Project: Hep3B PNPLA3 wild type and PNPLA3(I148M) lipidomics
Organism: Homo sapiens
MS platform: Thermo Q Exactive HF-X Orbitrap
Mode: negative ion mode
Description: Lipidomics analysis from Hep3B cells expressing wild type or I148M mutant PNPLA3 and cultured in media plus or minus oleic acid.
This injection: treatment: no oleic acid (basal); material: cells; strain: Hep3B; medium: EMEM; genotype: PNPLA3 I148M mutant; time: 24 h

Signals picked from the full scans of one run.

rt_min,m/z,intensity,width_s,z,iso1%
20.07,859.5869,8.2e4,8,1,55
20.07,794.6326,7.2e4,9,-,-
20.07,578.8689,4.7e4,34,-,-
20.07,777.6340,4.1e4,6,-,-
20.09,724.8736,4.6e4,9,-,-
20.09,757.6465,4.6e4,28,-,-
20.09,843.5925,3.8e4,8,-,-
20.09,696.6578,3.6e4,7,-,-
20.12,667.6239,7.5e4,92,-,-
20.12,572.9246,5.5e4,6,-,-
20.12,606.9477,4.9e4,17,-,-
20.12,727.5999,4.8e4,25,-,-
20.12,624.8682,4.5e4,27,-,-
20.12,581.1377,3.7e4,37,-,-
20.13,588.8977,1.5e5,34,-,-
20.13,442.8940,9.9e4,18,-,-
20.13,510.8813,6.9e4,33,-,-
20.13,457.3884,6.5e4,40,-,-
20.13,695.6549,5.3e4,39,-,-
20.13,488.8931,5.0e4,9,-,-
20.13,556.8807,4.7e4,18,-,-
20.13,369.9648,4.3e4,27,-,-
20.13,352.9878,4.0e4,9,-,-
20.13,532.9428,3.6e4,13,-,-
20.15,274.9766,1.9e5,36,-,-
20.15,656.8852,1.6e5,19,-,-
20.15,538.9595,1.0e5,19,-,-
20.15,435.8939,6.5e4,19,-,-
20.15,597.5455,5.0e4,31,-,-
20.15,719.7288,4.6e4,11,-,-
20.15,285.0315,4.6e4,18,-,-
20.15,280.8984,4.2e4,6,-,-
20.15,462.8799,4.2e4,36,-,-
20.15,410.9514,4.1e4,18,-,-
20.15,625.5774,4.0e4,8,-,-
20.15,299.9798,3.6e4,9,-,-
20.16,504.9364,2.9e5,18,1,13
20.16,348.9539,1.2e5,38,-,-
20.16,485.4198,8.8e4,100,-,-
20.16,227.9815,7.2e4,13,-,-
20.16,214.4747,6.6e4,6,-,-
20.16,231.9852,5.8e4,33,-,-
20.16,436.8769,5.5e4,7,-,-
20.16,394.8917,5.3e4,16,-,-
20.16,464.9548,5.2e4,34,-,-
20.16,472.9172,4.9e4,36,-,-
20.18,248.8847,1.6e5,15,-,-
20.18,386.9396,6.3e4,58,-,-
20.18,453.9260,5.2e4,36,-,-
20.18,1419.0149,3.8e4,17,-,-
20.19,404.9292,8.0e4,16,-,-
20.19,430.9290,7.5e4,6,-,-
20.19,1444.0252,3.9e4,7,-,-
20.19,223.0283,3.9e4,52,-,-
20.20,362.9411,1.4e5,12,-,-
20.20,248.9405,1.1e5,57,-,-
20.20,317.9512,7.7e4,16,-,-
20.20,304.9139,6.7e4,14,-,-
20.20,298.9573,5.2e4,17,-,-
20.20,265.9375,4.3e4,12,-,-
20.22,901.7501,8.6e4,8,1,37
20.22,207.0883,6.0e4,33,-,-
20.22,1418.0101,5.7e4,11,-,-
20.22,429.1507,5.6e4,13,-,-
20.22,266.9322,5.4e4,14,-,-
20.22,330.9934,5.1e4,14,-,-
20.22,272.0193,4.8e4,41,-,-
20.22,645.1505,4.7e4,79,-,-
20.22,401.0825,4.2e4,13,-,-
20.22,664.6694,4.1e4,5,-,-
20.22,215.0046,3.7e4,24,-,-
20.23,248.9482,2.4e5,14,-,-
20.23,875.7363,1.0e5,5,1,85
20.23,849.7181,8.1e4,5,-,-
20.23,203.0597,7.3e4,20,-,-
20.23,357.0112,7.1e4,18,-,-
20.23,225.0073,4.8e4,11,-,-
20.23,303.9135,4.6e4,23,-,-
20.23,372.9016,4.5e4,17,-,-
20.25,239.0923,7.7e4,78,-,-
20.25,308.9160,6.1e4,36,-,-
20.25,328.9802,5.0e4,15,-,-
20.25,268.9544,4.7e4,14,-,-
20.25,288.9366,3.9e4,13,-,-
20.25,302.8300,3.8e4,24,-,-
20.26,608.6073,7.0e4,79,-,-
20.26,371.9010,5.5e4,15,-,-
20.26,497.4395,4.3e4,19,-,-
20.26,328.9035,4.3e4,9,-,-
20.26,371.0447,4.2e4,12,-,-
20.28,204.9699,1.9e5,18,-,-
20.28,439.8885,3.9e4,24,-,-
20.29,248.9450,3.0e5,73,-,-
20.29,400.9092,1.6e5,36,-,-
20.29,332.9219,1.5e5,36,-,-
20.29,248.9360,7.4e4,30,-,-
20.29,396.9675,6.7e4,13,-,-
20.29,248.9269,6.3e4,7,-,-
20.29,248.7131,5.1e4,11,-,-
20.29,396.8909,4.7e4,5,-,-
